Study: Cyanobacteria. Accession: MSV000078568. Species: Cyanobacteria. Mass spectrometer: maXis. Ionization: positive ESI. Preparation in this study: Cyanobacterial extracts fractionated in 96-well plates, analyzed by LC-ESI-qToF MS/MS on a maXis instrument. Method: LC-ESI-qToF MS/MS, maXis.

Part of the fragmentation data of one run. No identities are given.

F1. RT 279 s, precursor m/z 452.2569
452.2539:100 278.2083:10 450.1988:5 424.2221:4 279.2138:3 450.3149:3 449.2037:2 436.2930:2 280.1599:2 200.0469:2

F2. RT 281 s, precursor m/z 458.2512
424.2231:100 455.2537:57 426.2237:48 456.2531:34 425.2258:32 218.0552:31 200.0492:25 183.0189:18 427.2270:17 155.0229:16

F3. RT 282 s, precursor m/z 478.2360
478.2343:100 476.7268:2 476.2217:1 475.2191:1 475.2834:1 181.1196:1 157.0288:1 310.1510:1 451.2484:1 442.2747:1

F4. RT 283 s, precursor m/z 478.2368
478.2360:100 476.2255:2 476.7284:1 475.7266:1 475.2311:1 456.2561:1 424.2271:1

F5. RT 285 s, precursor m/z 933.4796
478.2353:100 480.2322:34 479.2376:29 481.2355:6 476.2258:1

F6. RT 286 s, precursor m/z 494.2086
494.2068:100 492.2479:17 130.0236:8 249.0553:8 169.0408:8 204.9589:8 332.2586:8 364.1337:8 444.3102:7 127.1201:7

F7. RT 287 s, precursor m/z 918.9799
462.2386:100 458.2489:71 478.2342:58 463.2380:47 426.2226:37 464.2370:35 457.2550:29 427.2249:29 462.7361:27 459.2529:23

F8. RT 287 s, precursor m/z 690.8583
462.2355:100 463.2355:73 462.7403:68 463.7371:52 464.2341:39 475.2251:33 424.2245:25 382.1887:15 402.1887:14 456.2608:12

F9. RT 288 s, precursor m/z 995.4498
478.2353:100 540.2046:99 438.1735:61 494.1986:50 542.2045:41 496.1959:34 432.1985:33 440.1671:30 456.1812:25 541.2084:24

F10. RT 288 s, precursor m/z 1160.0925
475.2261:100 476.2264:79 475.7278:52 476.7259:40 703.8479:31 704.3508:24 702.8484:24 477.2232:23 703.3503:16 704.8464:12

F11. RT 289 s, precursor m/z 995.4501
540.2052:100 478.2336:82 438.1711:60 494.1993:43 542.2020:38 432.1991:31 541.2098:27 496.1968:21 439.1751:21 440.1703:20

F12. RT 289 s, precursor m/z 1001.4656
478.2347:100 480.2326:29 479.2377:21 542.1986:19 540.2025:12 546.2223:10 481.2356:9 440.1711:9 541.2056:8 434.1945:7
